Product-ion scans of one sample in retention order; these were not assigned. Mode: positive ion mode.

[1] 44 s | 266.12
Small [≤ 25 %] | 216.9337
Large [> 25 %] | 144.0629, 178.0385, 200.0764, 201.0780, 206.0332, 219.0909, 219.9838, 242.9147, 260.9244

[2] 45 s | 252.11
Small [≤ 25 %] | 79.0153, 188.0224, 203.9607, 210.0263
Large [> 25 %] | 142.0474, 148.9185, 178.0385, 206.0332, 207.9919, 233.9712

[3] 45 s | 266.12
Small [≤ 25 %] | 162.0610, 178.0386, 202.0746, 218.0871
Large [> 25 %] | 144.0628, 200.0766, 201.0784, 206.0334, 219.0905, 219.9837

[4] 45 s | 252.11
Small [≤ 25 %] | 79.0153, 166.9290, 178.0385, 188.0226, 203.9608
Large [> 25 %] | 142.0473, 148.9185, 206.0332, 207.9919, 233.9712

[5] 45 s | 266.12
Small [≤ 25 %] | 164.0490, 202.0739, 219.0903, 219.9838
Large [> 25 %] | 144.0629, 162.0606, 200.0765, 201.0782, 206.0332, 218.0870

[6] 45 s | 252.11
Small [≤ 25 %] | 79.0153, 166.9290, 178.0383, 188.0226, 203.9608
Large [> 25 %] | 142.0473, 148.9185, 206.0331, 207.9919, 233.9711

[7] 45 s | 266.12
Small [≤ 25 %] | 162.0610, 164.0490, 202.0742, 219.9840
Large [> 25 %] | 144.0629, 200.0765, 201.0783, 206.0331, 218.0872, 219.0904

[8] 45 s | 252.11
Small [≤ 25 %] | 79.0153, 112.0367, 166.9290, 178.0382, 203.9607
Large [> 25 %] | 142.0473, 148.9185, 206.0332, 207.9920, 233.9711

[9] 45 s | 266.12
Small [≤ 25 %] | 162.0608, 164.0488, 202.0740, 218.0870, 219.0901, 219.9837
Large [> 25 %] | 144.0629, 200.0765, 201.0781, 206.0334

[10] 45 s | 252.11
Small [≤ 25 %] | 79.0153, 112.0367, 166.9290, 178.0384, 203.9607, 206.0331
Large [> 25 %] | 142.0472, 148.9185, 207.9919, 233.9711

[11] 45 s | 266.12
Small [≤ 25 %] | 162.0607, 164.0490, 202.0736, 218.0869, 219.0902, 219.9833
Large [> 25 %] | 144.0629, 200.0765, 201.0782, 206.0332

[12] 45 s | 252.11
Small [≤ 25 %] | 79.0153, 112.0367, 166.9290, 203.9607, 206.0332, 208.9957
Large [> 25 %] | 142.0473, 148.9185, 207.9919, 233.9710

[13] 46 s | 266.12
Small [≤ 25 %] | 162.0607, 164.0486, 202.0741, 206.0333, 218.0870, 219.0901, 219.9834
Large [> 25 %] | 144.0629, 200.0765, 201.0785

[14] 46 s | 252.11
Small [≤ 25 %] | 79.0153, 112.0367, 165.9452, 166.9290, 203.9608, 206.0332
Large [> 25 %] | 142.0472, 148.9185, 207.9919, 233.9710

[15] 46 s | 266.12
Small [≤ 25 %] | 162.0606, 164.0485, 202.0736, 206.0332, 218.0873, 219.0906, 219.9836
Large [> 25 %] | 144.0628, 200.0764, 201.0781

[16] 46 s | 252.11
Small [≤ 25 %] | 79.0153, 112.0367, 166.9290, 203.9606, 206.0332, 208.9955
Large [> 25 %] | 142.0473, 148.9186, 207.9919, 233.9711

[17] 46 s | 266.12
Small [≤ 25 %] | 162.0610, 164.0490, 201.0782, 202.0738, 206.0334, 218.0870, 219.0905, 219.9837
Large [> 25 %] | 144.0629, 200.0764

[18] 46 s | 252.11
Small [≤ 25 %] | 79.0153, 112.0366, 165.9448, 166.9292, 203.9607, 206.0331
Large [> 25 %] | 142.0473, 148.9185, 207.9919, 233.9711

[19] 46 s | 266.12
Small [≤ 25 %] | 145.0663, 162.0609, 164.0488, 201.0784, 202.0743, 206.0332, 218.0869, 219.9836
Large [> 25 %] | 144.0629, 200.0764

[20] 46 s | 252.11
Small [≤ 25 %] | 79.0153, 112.0367, 166.9293, 203.9607, 206.0334, 208.9951
Large [> 25 %] | 142.0473, 148.9186, 207.9920, 233.9711

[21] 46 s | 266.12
Small [≤ 25 %] | 145.0667, 162.0609, 164.0490, 201.0782, 202.0738, 206.0333, 218.0868, 219.0904
Large [> 25 %] | 144.0629, 200.0765

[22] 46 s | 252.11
Small [≤ 25 %] | 79.0153, 112.0367, 165.9452, 166.9288, 203.9606, 206.0333
Large [> 25 %] | 142.0473, 148.9185, 207.9919, 233.9711

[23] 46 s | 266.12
Small [≤ 25 %] | 145.0665, 162.0609, 164.0486, 201.0780, 202.0735, 206.0334, 218.0866, 219.0909
Large [> 25 %] | 144.0629, 200.0764

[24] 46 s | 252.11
Small [≤ 25 %] | 79.0153, 112.0367, 165.9452, 166.9290, 203.9607, 208.9958
Large [> 25 %] | 142.0472, 148.9185, 207.9919, 233.9710

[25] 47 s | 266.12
Small [≤ 25 %] | 145.0664, 162.0609, 164.0487, 201.0780, 202.0741, 206.0334, 218.0867, 219.0900
Large [> 25 %] | 144.0628, 200.0764

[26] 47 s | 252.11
Small [≤ 25 %] | 79.0153, 112.0366, 143.0508, 166.9288, 203.9606, 208.9957
Large [> 25 %] | 142.0473, 148.9185, 207.9919, 233.9711

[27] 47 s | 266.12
Small [≤ 25 %] | 145.0670, 162.0607, 164.0491, 201.0785, 202.0736, 206.0333, 218.0866, 219.0906
Large [> 25 %] | 144.0629, 200.0764

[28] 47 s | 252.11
Small [≤ 25 %] | 79.0153, 112.0366, 165.9452, 166.9290, 203.9607, 208.9959
Large [> 25 %] | 142.0473, 148.9186, 207.9919, 233.9711

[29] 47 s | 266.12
Small [≤ 25 %] | 145.0666, 162.0608, 164.0481, 201.0785, 202.0731, 206.0330, 218.0867, 219.0897
Large [> 25 %] | 144.0629, 200.0765

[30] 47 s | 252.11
Small [≤ 25 %] | 79.0153, 112.0367, 165.9451, 166.9289, 203.9609, 208.9953
Large [> 25 %] | 142.0473, 148.9186, 207.9919, 233.9711

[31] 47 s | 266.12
Small [≤ 25 %] | 145.0666, 162.0609, 164.0489, 200.0765, 201.0783, 202.0737, 206.0333, 218.0870, 219.9833
Large [> 25 %] | 144.0629

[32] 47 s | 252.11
Small [≤ 25 %] | 79.0153, 112.0367, 165.9451, 166.9289, 203.9606, 208.9951
Large [> 25 %] | 142.0473, 148.9185, 207.9919, 233.9710

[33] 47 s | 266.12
Small [≤ 25 %] | 145.0664, 162.0607, 164.0485, 200.0764, 201.0785, 202.0742, 206.0333, 218.0874, 219.0906
Large [> 25 %] | 144.0629

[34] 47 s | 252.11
Small [≤ 25 %] | 79.0154, 112.0366, 165.9451, 166.9289, 203.9610, 208.9954
Large [> 25 %] | 142.0473, 148.9185, 207.9919, 233.9711

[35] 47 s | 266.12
Small [≤ 25 %] | 90.9766, 145.0665, 162.0608, 200.0764, 201.0780, 202.0735, 206.0333, 218.0871, 219.0904
Large [> 25 %] | 144.0629

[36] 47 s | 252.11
Small [≤ 25 %] | 79.0153, 112.0367, 143.0509, 165.9455, 166.9286, 203.9607
Large [> 25 %] | 142.0472, 148.9185, 207.9919, 233.9710

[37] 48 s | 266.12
Small [≤ 25 %] | 145.0665, 162.0609, 164.0487, 200.0765, 201.0782, 202.0738, 206.0337, 218.0872, 219.0901
Large [> 25 %] | 144.0629

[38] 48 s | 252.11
Small [≤ 25 %] | 79.0153, 112.0368, 143.0509, 166.9287, 203.9606, 208.9954
Large [> 25 %] | 142.0472, 148.9185, 207.9919, 233.9711

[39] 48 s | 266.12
Small [≤ 25 %] | 144.9338, 145.0666, 162.0609, 200.0764, 201.0781, 202.0733, 206.0334, 218.0872, 219.0903
Large [> 25 %] | 144.0629

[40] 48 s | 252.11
Small [≤ 25 %] | 79.0153, 112.0367, 143.0512, 166.9290, 203.9607, 208.9949
Large [> 25 %] | 142.0472, 148.9186, 207.9919, 233.9710

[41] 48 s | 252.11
Small [≤ 25 %] | 79.0153, 104.0703, 112.0369, 166.9286, 203.9605, 208.9954
Large [> 25 %] | 142.0472, 148.9184, 207.9919, 233.9709

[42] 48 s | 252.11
Small [≤ 25 %] | 79.0153, 104.0704, 112.0369, 166.9290, 203.9606, 206.0340
Large [> 25 %] | 142.0472, 148.9185, 207.9919, 233.9710

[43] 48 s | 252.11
Small [≤ 25 %] | 79.0153, 104.0704, 112.0367, 166.9290, 203.9608, 206.0327
Large [> 25 %] | 142.0472, 148.9185, 207.9918, 233.9709

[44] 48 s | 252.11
Small [≤ 25 %] | 79.0153, 104.0703, 112.0367, 166.9292, 203.9610, 206.0328
Large [> 25 %] | 142.0473, 148.9185, 207.9919, 233.9710

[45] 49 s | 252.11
Small [≤ 25 %] | 79.0152, 104.0702, 112.0366, 166.9286, 203.9604, 206.0327
Large [> 25 %] | 142.0472, 148.9186, 207.9921, 233.9712

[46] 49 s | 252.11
Small [≤ 25 %] | 79.0152, 104.0704, 166.9293, 178.0386, 206.0336, 211.9894
Large [> 25 %] | 142.0472, 148.9184, 207.9920, 233.9711

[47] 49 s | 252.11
Small [≤ 25 %] | 79.0153, 104.0702, 146.0809, 178.0379, 206.0335, 211.9906
Large [> 25 %] | 142.0471, 148.9185, 207.9919, 233.9720

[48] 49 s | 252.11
Small [≤ 25 %] | 104.0705, 106.0204, 152.1967, 178.0389
Large [> 25 %] | 142.0473, 146.0812, 148.9181, 206.0338, 207.9915, 233.9711

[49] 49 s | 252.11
Small [≤ 25 %] | 122.0815, 128.0704, 148.9191, 222.2252
Large [> 25 %] | 104.0705, 142.0472, 146.0808, 206.0330, 207.9919, 233.9707

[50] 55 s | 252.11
Small [≤ 25 %] | 60.9476, 148.0774, 207.8007, 215.2299, 233.1319
Large [> 25 %] | 104.0706, 204.1037

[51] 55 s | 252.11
Small [≤ 25 %] | 68.0594, 72.0785, 128.8724, 170.1861, 176.2279, 233.1302, 235.1055
Large [> 25 %] | 104.0707, 148.0772, 204.1039

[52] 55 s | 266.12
Small [≤ 25 %] | 79.9130, 104.0702, 122.0810, 134.0814, 145.0669, 155.0314, 214.8873, 221.9009, 235.8246
Large [> 25 %] | 144.0629

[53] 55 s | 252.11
Small [≤ 25 %] | 56.0497, 67.9468, 105.0738, 146.0816, 201.8653, 219.9233, 233.1302
Large [> 25 %] | 104.0704, 148.0774, 204.1034

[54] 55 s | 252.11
Small [≤ 25 %] | 56.0497, 76.0780, 233.1310
Large [> 25 %] | 104.0704, 148.0770, 204.1038

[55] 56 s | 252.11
Small [≤ 25 %] | 105.0742, 105.8568, 146.0794, 205.1071, 216.0874, 233.1304, 234.0967
Large [> 25 %] | 104.0705, 148.0774, 204.1037

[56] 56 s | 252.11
Small [≤ 25 %] | 56.0496, 92.9056, 146.0808, 186.0934, 216.0856, 233.1300, 234.0971
Large [> 25 %] | 104.0704, 148.0774, 204.1036

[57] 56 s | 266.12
Small [≤ 25 %] | 104.0702, 120.1384, 122.0811, 132.0654, 134.0811, 145.0667, 146.0809, 215.9356, 249.0901
Large [> 25 %] | 144.0629

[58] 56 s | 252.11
Small [≤ 25 %] | 56.0494, 105.0738, 146.0808, 149.0802, 186.0928, 216.0849, 233.1297
Large [> 25 %] | 104.0704, 148.0771, 204.1036

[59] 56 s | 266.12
Small [≤ 25 %] | 104.0704, 122.0812, 132.0655, 134.0812, 145.0665, 146.0694, 146.0808, 182.0466, 249.0907
Large [> 25 %] | 144.0628

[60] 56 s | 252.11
Small [≤ 25 %] | 56.0495, 105.0737, 146.0810, 186.0928, 216.0861, 233.1302, 234.1321
Large [> 25 %] | 104.0704, 148.0771, 204.1033

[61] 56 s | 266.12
Small [≤ 25 %] | 104.0702, 115.9969, 122.0809, 132.0653, 134.0806, 145.0664, 146.0809, 181.8400, 249.0905
Large [> 25 %] | 144.0629

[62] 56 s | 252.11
Small [≤ 25 %] | 56.0498, 102.0546, 105.0736, 146.0811, 186.0927, 216.0865, 233.1295
Large [> 25 %] | 104.0704, 148.0773, 204.1034

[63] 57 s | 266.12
Small [≤ 25 %] | 104.0703, 122.0810, 132.0652, 134.0811, 145.0666, 146.0813, 182.0476, 199.1709, 249.0903
Large [> 25 %] | 144.0628

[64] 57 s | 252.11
Small [≤ 25 %] | 56.0497, 105.0735, 146.0806, 205.1073, 216.0860, 233.1295, 234.0966
Large [> 25 %] | 104.0704, 148.0771, 204.1034

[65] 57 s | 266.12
Small [≤ 25 %] | 104.0705, 122.0811, 132.0657, 134.0809, 145.0666, 146.0808, 161.2116, 164.0379, 249.0900
Large [> 25 %] | 144.0629

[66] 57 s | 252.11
Small [≤ 25 %] | 56.0497, 105.0737, 146.0807, 186.0928, 216.0861, 233.1294, 234.0965
Large [> 25 %] | 104.0704, 148.0771, 204.1035

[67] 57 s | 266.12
Small [≤ 25 %] | 104.0705, 122.0810, 132.0653, 134.0810, 145.0663, 146.0810, 164.0369, 182.0477, 249.0897
Large [> 25 %] | 144.0629

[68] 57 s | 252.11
Small [≤ 25 %] | 56.0496, 105.0736, 146.0807, 186.0927, 216.0863, 233.1299, 234.0968
Large [> 25 %] | 104.0704, 148.0772, 204.1034

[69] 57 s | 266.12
Small [≤ 25 %] | 104.0703, 132.0653, 134.0810, 145.0667, 146.0807, 164.0374, 220.0633, 249.0893
Large [> 25 %] | 122.0810, 144.0629

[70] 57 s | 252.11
Small [≤ 25 %] | 56.0497, 105.0739, 146.0807, 205.1066, 216.0862, 233.1296, 234.0959
Large [> 25 %] | 104.0704, 148.0772, 204.1032

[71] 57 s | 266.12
Small [≤ 25 %] | 104.0704, 128.0703, 132.0653, 134.0807, 145.0665, 146.0809, 164.0369, 249.0890
Large [> 25 %] | 122.0810, 144.0629

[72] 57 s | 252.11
Small [≤ 25 %] | 56.0497, 105.0739, 146.0812, 186.0927, 216.0860, 233.1297, 234.0948
Large [> 25 %] | 104.0704, 148.0773, 204.1033

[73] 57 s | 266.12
Small [≤ 25 %] | 104.0706, 128.0707, 132.0653, 134.0807, 145.0666, 146.0809, 164.0369, 249.0894
Large [> 25 %] | 122.0810, 144.0629

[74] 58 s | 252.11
Small [≤ 25 %] | 56.0497, 105.0736, 146.0808, 186.0925, 216.0862, 233.1299, 234.0956
Large [> 25 %] | 104.0704, 148.0774, 204.1034

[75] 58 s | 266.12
Small [≤ 25 %] | 104.0704, 128.0707, 132.0654, 134.0808, 145.0666, 146.0810, 164.0370, 249.0893
Large [> 25 %] | 122.0810, 144.0629

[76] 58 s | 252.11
Small [≤ 25 %] | 56.0497, 105.0737, 146.0811, 204.0859, 233.1301, 234.0964
Large [> 25 %] | 104.0704, 148.0773, 204.1032, 216.0862

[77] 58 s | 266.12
Small [≤ 25 %] | 104.0704, 128.0702, 132.0653, 134.0809, 145.0665, 182.0476, 249.0898
Large [> 25 %] | 122.0810, 144.0629, 146.0809

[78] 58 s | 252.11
Small [≤ 25 %] | 56.0497, 105.0737, 146.0811, 186.0931, 233.1298, 234.0966
Large [> 25 %] | 104.0704, 148.0772, 204.1035, 216.0864

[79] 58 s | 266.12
Small [≤ 25 %] | 128.0705, 132.0654, 134.0809, 145.0674, 164.0372, 249.0894
Large [> 25 %] | 104.0705, 122.0810, 144.0629, 146.0809

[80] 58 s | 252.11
Small [≤ 25 %] | 56.0497, 105.0738, 186.0925, 204.0860, 233.1300, 234.0966
Large [> 25 %] | 104.0704, 148.0772, 204.1032, 216.0861

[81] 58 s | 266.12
Small [≤ 25 %] | 98.0599, 128.0702, 132.0651, 134.0809, 145.0668, 249.0905
Large [> 25 %] | 104.0705, 122.0810, 144.0629, 146.0809

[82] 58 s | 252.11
Small [≤ 25 %] | 56.0497, 105.0738, 146.0808, 204.0860, 233.1297, 234.0960
Large [> 25 %] | 104.0704, 148.0773, 204.1037, 216.0862

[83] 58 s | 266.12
Small [≤ 25 %] | 98.0599, 104.0704, 128.0704, 132.0655, 134.0809, 145.0666, 249.0888
Large [> 25 %] | 122.0810, 144.0629, 146.0809

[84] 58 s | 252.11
Small [≤ 25 %] | 56.0497, 105.0737, 146.0812, 204.0861, 233.1298, 234.0964
Large [> 25 %] | 104.0704, 148.0772, 204.1037, 216.0863

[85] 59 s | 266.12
Small [≤ 25 %] | 98.0598, 104.0704, 128.0704, 132.0652, 134.0809, 145.0669, 249.0891
Large [> 25 %] | 122.0810, 144.0629, 146.0809

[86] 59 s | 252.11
Small [≤ 25 %] | 56.0497, 105.0738, 186.0931, 204.0860, 233.1299, 234.0962
Large [> 25 %] | 104.0704, 148.0772, 204.1033, 216.0863

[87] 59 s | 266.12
Small [≤ 25 %] | 98.0600, 104.0704, 128.0704, 132.0654, 134.0808, 145.0667, 249.0900
Large [> 25 %] | 122.0810, 144.0629, 146.0809

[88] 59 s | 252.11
Small [≤ 25 %] | 56.0497, 105.0736, 146.0808, 204.0860, 233.1301, 234.0965
Large [> 25 %] | 104.0704, 148.0772, 204.1037, 216.0863

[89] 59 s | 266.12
Small [≤ 25 %] | 98.0599, 104.0704, 128.0704, 132.0654, 134.0810, 145.0664, 249.0899
Large [> 25 %] | 122.0810, 144.0629, 146.0809

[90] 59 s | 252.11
Small [≤ 25 %] | 56.0497, 105.0738, 146.0808, 204.0861, 233.1299, 234.0966
Large [> 25 %] | 104.0704, 148.0772, 204.1038, 216.0863

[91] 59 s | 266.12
Small [≤ 25 %] | 98.0599, 104.0704, 128.0704, 132.0653, 134.0809, 144.0629, 145.0667, 162.0997
Large [> 25 %] | 122.0810, 146.0809

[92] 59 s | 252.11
Small [≤ 25 %] | 56.0497, 105.0738, 146.0808, 204.0860, 233.1297, 234.0966
Large [> 25 %] | 104.0704, 148.0772, 204.1038, 216.0863

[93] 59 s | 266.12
Small [≤ 25 %] | 98.0600, 104.0704, 128.0704, 132.0655, 134.0809, 144.0629, 145.0667, 162.1000
Large [> 25 %] | 122.0810, 146.0809

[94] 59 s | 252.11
Small [≤ 25 %] | 56.0497, 105.0739, 146.0809, 204.0860, 233.1301, 234.0966
Large [> 25 %] | 104.0704, 148.0772, 204.1038, 216.0862

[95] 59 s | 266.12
Small [≤ 25 %] | 98.0599, 104.0704, 128.0703, 132.0653, 134.0809, 144.0629, 145.0664, 162.0995
Large [> 25 %] | 122.0809, 146.0809

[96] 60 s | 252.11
Small [≤ 25 %] | 56.0497, 105.0737, 146.0811, 204.0860, 233.1298, 234.0967
Large [> 25 %] | 104.0704, 148.0772, 204.1032, 216.0861

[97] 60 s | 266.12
Small [≤ 25 %] | 98.0598, 104.0704, 128.0703, 132.0652, 134.0808, 144.0629, 145.0665, 162.0995
Large [> 25 %] | 122.0809, 146.0809

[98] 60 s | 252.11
Small [≤ 25 %] | 56.0497, 105.0738, 146.0805, 204.0858, 233.1300, 234.0963
Large [> 25 %] | 104.0704, 148.0772, 204.1037, 216.0861

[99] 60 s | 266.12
Small [≤ 25 %] | 98.0599, 104.0704, 128.0704, 132.0653, 134.0809, 144.0629, 145.0665, 162.0996
Large [> 25 %] | 122.0810, 146.0809

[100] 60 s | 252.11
Small [≤ 25 %] | 56.0497, 146.0812, 186.0930, 204.0858, 233.1298, 234.0965
Large [> 25 %] | 104.0704, 148.0773, 204.1038, 216.0863

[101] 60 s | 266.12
Small [≤ 25 %] | 98.0598, 104.0704, 128.0704, 132.0653, 134.0809, 144.0629, 145.0664, 162.0997
Large [> 25 %] | 122.0810, 146.0809

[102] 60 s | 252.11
Small [≤ 25 %] | 56.0497, 105.0738, 146.0810, 204.0859, 233.1304, 234.0967
Large [> 25 %] | 104.0704, 148.0773, 204.1037, 216.0861

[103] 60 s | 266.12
Small [≤ 25 %] | 98.0599, 104.0704, 128.0704, 132.0653, 134.0809, 144.0629, 145.0665, 162.0998
Large [> 25 %] | 122.0810, 146.0809

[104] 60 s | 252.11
Small [≤ 25 %] | 56.0497, 105.0739, 146.0810, 204.0860, 233.1299, 234.0968
Large [> 25 %] | 104.0704, 148.0772, 204.1037, 216.0862

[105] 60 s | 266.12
Small [≤ 25 %] | 98.0599, 104.0704, 128.0704, 132.0652, 134.0810, 144.0629, 145.0667, 162.0995
Large [> 25 %] | 122.0809, 146.0809

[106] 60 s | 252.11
Small [≤ 25 %] | 56.0497, 105.0738, 146.0806, 204.0860, 233.1303, 234.0964
Large [> 25 %] | 104.0704, 148.0773, 204.1038, 216.0863

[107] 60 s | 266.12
Small [≤ 25 %] | 98.0598, 104.0704, 128.0704, 132.0654, 134.0808, 144.0629, 145.0666, 162.0998
Large [> 25 %] | 122.0810, 146.0809

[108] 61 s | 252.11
Small [≤ 25 %] | 56.0497, 105.0740, 146.0808, 186.0928, 233.1299, 234.0962
Large [> 25 %] | 104.0704, 148.0772, 204.1035, 216.0863

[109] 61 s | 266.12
Small [≤ 25 %] | 98.0598, 104.0704, 128.0703, 132.0654, 134.0809, 144.0628, 145.0665, 162.0997
Large [> 25 %] | 122.0810, 146.0809

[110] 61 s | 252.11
Small [≤ 25 %] | 56.0497, 105.0735, 146.0810, 186.0925, 216.0863, 233.1298, 234.0961
Large [> 25 %] | 104.0704, 148.0772, 204.1035

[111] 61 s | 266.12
Small [≤ 25 %] | 98.0599, 104.0704, 128.0704, 132.0655, 134.0808, 144.0629, 145.0665, 162.0995
Large [> 25 %] | 122.0809, 146.0809

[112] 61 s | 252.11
Small [≤ 25 %] | 56.0497, 122.0810, 134.0809, 146.0809, 186.0919, 216.0863, 233.1306
Large [> 25 %] | 104.0704, 148.0773, 204.1034

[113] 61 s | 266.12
Small [≤ 25 %] | 98.0599, 104.0704, 128.0703, 132.0652, 134.0808, 144.0629, 145.0668, 162.0999
Large [> 25 %] | 122.0810, 146.0809

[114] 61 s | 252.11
Small [≤ 25 %] | 56.0497, 105.0740, 134.0808, 146.0808, 186.0926, 216.0870, 233.1298
Large [> 25 %] | 104.0704, 148.0771, 204.1034

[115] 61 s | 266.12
Small [≤ 25 %] | 98.0598, 104.0704, 128.0704, 132.0654, 134.0809, 144.0629, 145.0670, 162.0996
Large [> 25 %] | 122.0810, 146.0809

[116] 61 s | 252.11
Small [≤ 25 %] | 56.0497, 105.0732, 122.0808, 134.0808, 146.0808, 216.0861, 233.1297
Large [> 25 %] | 104.0704, 148.0771, 204.1035

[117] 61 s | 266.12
Small [≤ 25 %] | 98.0601, 104.0704, 128.0703, 132.0653, 134.0809, 145.0664, 162.1001
Large [> 25 %] | 122.0810, 144.0629, 146.0809

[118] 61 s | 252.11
Small [≤ 25 %] | 56.0496, 105.0735, 128.0700, 134.0804, 146.0811, 207.9911, 233.1299
Large [> 25 %] | 104.0704, 148.0773, 204.1036

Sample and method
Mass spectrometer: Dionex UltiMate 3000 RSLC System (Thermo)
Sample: run type: blank
Dataset: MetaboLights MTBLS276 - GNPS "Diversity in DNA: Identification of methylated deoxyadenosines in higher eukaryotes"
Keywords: blank, Escherichia coli, Xenopus laevis, reference compound
